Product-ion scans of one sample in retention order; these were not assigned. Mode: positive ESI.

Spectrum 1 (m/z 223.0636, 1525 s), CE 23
<mz_array>116.9170 200.1864 202.0657 223.0637</mz_array>
<intensity_array>10 10 17 100</intensity_array>

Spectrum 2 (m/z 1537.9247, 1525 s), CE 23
<mz_array>151.9235 167.6097 170.6226 189.1084 203.0562 294.5399 564.7059 684.8086 861.4754 1012.2803</mz_array>
<intensity_array>98 78 83 100 87 93 93 99 92 95</intensity_array>

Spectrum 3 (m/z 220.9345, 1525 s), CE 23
<mz_array>90.9767 140.9167 154.1274</mz_array>
<intensity_array>100 30 25</intensity_array>

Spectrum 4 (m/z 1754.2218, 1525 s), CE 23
<mz_array>164.0031 185.8269 202.0657 235.0828 301.6791 408.6287 494.9631 644.9587 753.5337 962.6461 1129.0630 1485.8727 1537.5614</mz_array>
<intensity_array>66 80 97 81 82 74 67 62 86 74 71 81 100</intensity_array>

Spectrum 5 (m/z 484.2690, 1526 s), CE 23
<mz_array>96.0688 260.8889 371.9278 443.8744 466.9741 484.2738</mz_array>
<intensity_array>34 39 38 39 33 100</intensity_array>

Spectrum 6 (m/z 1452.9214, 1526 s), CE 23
<mz_array>185.0602 195.7898 214.0326 254.8195 309.1706 558.3339 558.9815 1139.7563 1216.0244</mz_array>
<intensity_array>88 75 73 75 71 82 79 100 86</intensity_array>

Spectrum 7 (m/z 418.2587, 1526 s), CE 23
<mz_array>55.9891 182.1536 200.1255 221.1844 367.9235 383.3913</mz_array>
<intensity_array>87 84 91 82 82 100</intensity_array>

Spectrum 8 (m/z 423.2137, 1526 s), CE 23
<mz_array>54.4575 56.1458 57.4496 57.8791 61.3653 80.5714 109.8875 191.4678 275.8114 423.2140</mz_array>
<intensity_array>8 7 7 9 7 7 9 8 8 100</intensity_array>

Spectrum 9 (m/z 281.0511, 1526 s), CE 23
<mz_array>130.9870 203.7939 281.0511</mz_array>
<intensity_array>31 31 100</intensity_array>

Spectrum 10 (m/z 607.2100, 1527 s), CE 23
<mz_array>71.4237 75.8660 78.3163 103.9648 111.7366 183.4722 207.8590 290.5354</mz_array>
<intensity_array>88 87 88 96 89 100 100 83</intensity_array>

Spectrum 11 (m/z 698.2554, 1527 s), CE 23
<mz_array>94.9519 102.9175 147.1898 153.1507 221.0842 225.0434 239.0957 241.1683 289.9296 295.1038 369.1211</mz_array>
<intensity_array>37 43 48 41 74 50 71 35 39 100 100</intensity_array>

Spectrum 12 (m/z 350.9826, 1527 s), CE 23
<mz_array>90.9767 154.9742 169.2023 182.8831 220.9351 282.9049</mz_array>
<intensity_array>100 30 30 28 42 96</intensity_array>

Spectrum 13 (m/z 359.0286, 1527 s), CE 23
<mz_array>51.9662 59.5865 60.6918 61.7672 74.5449 110.6774 150.7790 229.2400</mz_array>
<intensity_array>86 76 75 75 67 80 100 84</intensity_array>

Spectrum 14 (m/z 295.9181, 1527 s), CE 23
<mz_array>84.0974 88.9784 93.9079 136.0645 144.9015 150.1928 172.8191 275.1694</mz_array>
<intensity_array>80 88 79 91 100 77 80 83</intensity_array>

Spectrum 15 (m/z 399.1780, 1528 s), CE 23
<mz_array>102.0610 115.9612 359.8108 399.1775</mz_array>
<intensity_array>3 3 3 100</intensity_array>

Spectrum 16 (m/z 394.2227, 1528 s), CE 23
<mz_array>88.9779 110.9478 316.7190 348.7161</mz_array>
<intensity_array>100 78 81 87</intensity_array>

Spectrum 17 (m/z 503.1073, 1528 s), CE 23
<mz_array>149.0441 159.9905 167.0556 281.0504 299.0620 318.9904 344.9761 359.0266 415.0368</mz_array>
<intensity_array>24 22 42 27 100 21 29 23 58</intensity_array>

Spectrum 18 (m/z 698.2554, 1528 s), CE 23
<mz_array>75.9184 456.4268 524.5071 563.9144 600.4634 618.0886</mz_array>
<intensity_array>89 100 96 85 94 90</intensity_array>

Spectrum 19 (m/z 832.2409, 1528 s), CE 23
<mz_array>91.9541 107.9666 149.0448 167.0550 181.2326 221.0849 281.0502 299.0615 355.0696 355.0954 359.0286 415.0383 429.0873 484.8081 503.1093 772.4537</mz_array>
<intensity_array>8 11 9 7 7 12 12 26 100 9 13 13 18 7 8 7</intensity_array>

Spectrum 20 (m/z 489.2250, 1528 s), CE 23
<mz_array>89.0322 104.0371 197.8972 408.3894 456.1636 489.2249</mz_array>
<intensity_array>7 7 7 8 7 100</intensity_array>

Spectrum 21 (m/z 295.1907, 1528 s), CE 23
<mz_array>50.6941 60.1119 66.3090 78.7739 82.5005 118.2844 156.8055 186.2459 195.2091 295.1882</mz_array>
<intensity_array>92 89 90 92 87 82 100 91 96 98</intensity_array>

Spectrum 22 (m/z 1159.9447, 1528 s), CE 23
<mz_array>125.9299 185.0567 279.3200 545.3158</mz_array>
<intensity_array>98 82 91 100</intensity_array>

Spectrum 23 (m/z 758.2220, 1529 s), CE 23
<mz_array>107.9671 149.0447 167.0557 221.0846 225.0435 239.0943 281.0507 295.1032 299.0617 341.0183 355.0699 359.0283 415.0372 429.0885 430.0906 475.0017 503.1071 758.2189</mz_array>
<intensity_array>5 8 13 15 9 27 34 9 100 7 38 40 48 66 5 7 53 8</intensity_array>

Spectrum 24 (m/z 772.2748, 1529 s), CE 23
<mz_array>133.9998 202.0887 215.7782 449.2652 672.2305 730.6502 744.3122</mz_array>
<intensity_array>57 100 53 57 53 56 50</intensity_array>

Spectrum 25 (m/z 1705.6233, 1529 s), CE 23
<mz_array>227.4220 247.5104 389.9874 796.1434 831.1508 833.0358 880.3754 1587.0815 1619.5682</mz_array>
<intensity_array>71 74 75 81 100 80 86 83 80</intensity_array>

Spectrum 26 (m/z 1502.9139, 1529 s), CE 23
<mz_array>271.0209 284.5917 327.5066 334.0631 455.4344 492.0220 631.7728 676.8997 917.8623</mz_array>
<intensity_array>99 87 83 89 87 82 88 81 100</intensity_array>

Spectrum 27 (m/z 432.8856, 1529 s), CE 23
<mz_array>51.6961 52.5436 53.2681 58.0837 61.4643 65.4216 79.5116 87.4193 88.6796 119.3731 147.7333 227.7883 280.1602 345.5844</mz_array>
<intensity_array>84 100 98 78 86 93 88 79 82 72 85 90 78 93</intensity_array>

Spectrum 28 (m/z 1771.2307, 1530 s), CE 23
<mz_array>305.8943</mz_array>
<intensity_array>100</intensity_array>

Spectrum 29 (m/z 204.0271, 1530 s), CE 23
<mz_array>88.9781 89.0816 116.0257 204.0271</mz_array>
<intensity_array>16 14 14 100</intensity_array>

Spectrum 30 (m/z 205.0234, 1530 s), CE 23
<mz_array>56.0447 88.9781 136.1028 196.8499 201.1594 202.1940 205.0231</mz_array>
<intensity_array>8 17 8 8 8 9 100</intensity_array>

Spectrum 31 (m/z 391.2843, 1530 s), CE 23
<mz_array>50.4377 51.4779 62.6122 69.1506 77.4555 85.9734 95.4565 110.5636 113.0403 263.9716</mz_array>
<intensity_array>94 83 94 97 95 95 100 96 93 100</intensity_array>

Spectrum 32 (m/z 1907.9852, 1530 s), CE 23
<mz_array>170.1846 175.6249 176.9325 178.1819 189.4703 196.9085 202.0888 214.4595 349.7754 417.0748 505.9706 553.0204 721.5480 728.9308 736.6402 825.8376 968.1494 1019.8403</mz_array>
<intensity_array>53 53 62 65 58 57 100 60 57 58 61 58 58 68 62 67 70 58</intensity_array>

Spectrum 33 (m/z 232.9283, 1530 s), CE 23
<mz_array>50.1996 51.3483 63.1595 76.4893 77.2754 98.3132 122.5213</mz_array>
<intensity_array>85 82 100 83 78 86 79</intensity_array>

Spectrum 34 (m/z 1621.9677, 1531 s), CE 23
<mz_array>153.1810 158.9435 182.7972 183.4048 277.4236 302.6088 413.7186 487.7566 558.4769 723.4257 1323.6288 1336.2664 1621.9711</mz_array>
<intensity_array>32 29 31 31 30 28 29 29 34 28 32 34 100</intensity_array>

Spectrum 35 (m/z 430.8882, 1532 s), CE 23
<mz_array>131.0112 171.9782 255.0485 257.7373 281.3165 360.0301 361.0262 369.2058 376.2470</mz_array>
<intensity_array>32 28 29 27 38 42 100 32 32</intensity_array>

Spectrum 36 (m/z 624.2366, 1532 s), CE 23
<mz_array>118.1099 156.8224 221.0846 270.3118 295.1034 493.5651 502.0663 523.1575 523.8400</mz_array>
<intensity_array>61 68 89 69 100 71 62 67 78</intensity_array>

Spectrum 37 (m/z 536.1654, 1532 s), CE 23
<mz_array>95.0365 281.0512 299.0618 364.1479 415.0370 503.1066 519.1309</mz_array>
<intensity_array>18 38 100 17 30 44 19</intensity_array>

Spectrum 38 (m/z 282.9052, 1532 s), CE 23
<mz_array>50.0094 87.0928 222.0509</mz_array>
<intensity_array>78 100 100</intensity_array>

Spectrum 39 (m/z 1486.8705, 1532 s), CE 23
<mz_array>194.1228 440.5211 478.8163 849.2718 932.6971 958.2170 1255.1157</mz_array>
<intensity_array>80 89 78 100 100 89 95</intensity_array>

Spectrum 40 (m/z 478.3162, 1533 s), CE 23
<mz_array>315.2275 328.8208 410.7376</mz_array>
<intensity_array>91 100 92</intensity_array>

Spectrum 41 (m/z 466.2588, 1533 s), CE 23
<mz_array>50.1627 51.2071 51.6451 51.6466 77.1653 78.4384 81.4816 85.4124 99.5382 203.0272 228.0743 258.5581 272.4373</mz_array>
<intensity_array>85 83 74 76 91 72 82 100 73 78 77 98 84</intensity_array>

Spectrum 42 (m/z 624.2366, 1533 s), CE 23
<mz_array>182.1028 191.9219 255.7524 326.2223</mz_array>
<intensity_array>100 96 88 87</intensity_array>

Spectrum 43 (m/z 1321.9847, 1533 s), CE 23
<mz_array>150.8421 202.0889 216.1227 255.8091 586.7443 608.7334 693.2698 1121.8839 1321.9860</mz_array>
<intensity_array>22 45 26 25 25 24 25 26 100</intensity_array>

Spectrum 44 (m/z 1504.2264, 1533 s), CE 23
<mz_array>322.0602 591.7396 622.4694 684.2642 712.5346 872.8502 983.9197 1397.9365</mz_array>
<intensity_array>71 90 77 80 78 83 90 100</intensity_array>

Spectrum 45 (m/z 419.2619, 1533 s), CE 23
<mz_array>78.0493 90.9560 120.0492 243.0480</mz_array>
<intensity_array>100 93 87 92</intensity_array>

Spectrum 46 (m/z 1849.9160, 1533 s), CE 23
<mz_array>170.4344 195.4761 244.7812 270.2325 280.7914 294.1057 371.7927 395.5178 447.2029 588.2069 928.5115 1225.8351 1837.5829</mz_array>
<intensity_array>81 68 67 72 72 70 77 80 81 100 74 76 95</intensity_array>

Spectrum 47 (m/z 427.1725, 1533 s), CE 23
<mz_array>71.0358 83.1199 86.0701 209.0892 221.7609 226.8826 251.1210 369.1296 419.1118 427.1722</mz_array>
<intensity_array>20 21 19 20 22 21 19 20 22 100</intensity_array>

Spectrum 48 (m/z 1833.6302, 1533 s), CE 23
<mz_array>150.6241 153.3604 180.4198 330.1461 389.2104 964.4490</mz_array>
<intensity_array>97 84 80 98 100 100</intensity_array>

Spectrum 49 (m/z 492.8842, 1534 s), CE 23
<mz_array>86.0078 89.0377 114.9710 229.1264 302.9709 461.7742</mz_array>
<intensity_array>65 67 80 100 78 82</intensity_array>

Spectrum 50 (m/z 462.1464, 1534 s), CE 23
<mz_array>64.0630 137.1305 256.9296 390.8015 442.9075</mz_array>
<intensity_array>87 89 92 93 100</intensity_array>

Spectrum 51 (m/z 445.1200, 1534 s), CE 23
<mz_array>56.9700 97.9600 118.9155 178.7920 202.0656 359.0278 400.8800 429.0908 440.9559</mz_array>
<intensity_array>35 33 34 36 59 100 31 41 36</intensity_array>

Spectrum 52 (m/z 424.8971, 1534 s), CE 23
<mz_array>54.0100 68.0600 103.1137 203.0709 249.8045 277.7652 309.1699</mz_array>
<intensity_array>100 92 85 87 90 84 96</intensity_array>

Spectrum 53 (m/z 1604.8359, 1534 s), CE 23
<mz_array>202.0890 207.1908 210.1163 249.8619 524.8380 553.1552 607.3721 661.8658 713.0295 1139.8927</mz_array>
<intensity_array>100 55 59 51 68 57 59 62 58 59</intensity_array>

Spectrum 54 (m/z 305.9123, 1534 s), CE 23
<mz_array>54.4247 56.3250 59.6642 59.8584 79.2975 81.7387 91.9020 121.1281 165.0373</mz_array>
<intensity_array>97 88 89 95 82 86 93 94 100</intensity_array>

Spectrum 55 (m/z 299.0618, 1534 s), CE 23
<mz_array>86.9316 176.0631 210.2075 239.0204 299.0617</mz_array>
<intensity_array>30 33 36 37 100</intensity_array>

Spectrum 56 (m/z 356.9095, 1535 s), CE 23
<mz_array>58.0636 69.9163 188.9667 203.1118 287.0070 348.3268 352.8688</mz_array>
<intensity_array>57 56 69 57 100 66 61</intensity_array>

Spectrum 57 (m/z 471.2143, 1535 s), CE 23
<mz_array>57.9336 96.0958 102.9516 270.0826 294.7341 315.2650 471.2145</mz_array>
<intensity_array>23 23 24 23 22 22 100</intensity_array>

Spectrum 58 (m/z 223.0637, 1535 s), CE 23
<mz_array>200.1209 223.0636</mz_array>
<intensity_array>13 100</intensity_array>

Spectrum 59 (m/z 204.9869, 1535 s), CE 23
<mz_array>88.9781 204.9871</mz_array>
<intensity_array>13 100</intensity_array>

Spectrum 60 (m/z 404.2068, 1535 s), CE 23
<mz_array>103.2642 106.8958 108.9321 144.3715 231.2291</mz_array>
<intensity_array>97 100 94 79 96</intensity_array>

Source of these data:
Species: Homo sapiens
Acquired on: Thermo Orbitrap Exploris 240
Time: 48 hours post infection
Strain: HFF-hTERT fibroblasts
Treatment: HCMV infection (TB40/E-GFP)
Material: cultured fibroblast cells
Sample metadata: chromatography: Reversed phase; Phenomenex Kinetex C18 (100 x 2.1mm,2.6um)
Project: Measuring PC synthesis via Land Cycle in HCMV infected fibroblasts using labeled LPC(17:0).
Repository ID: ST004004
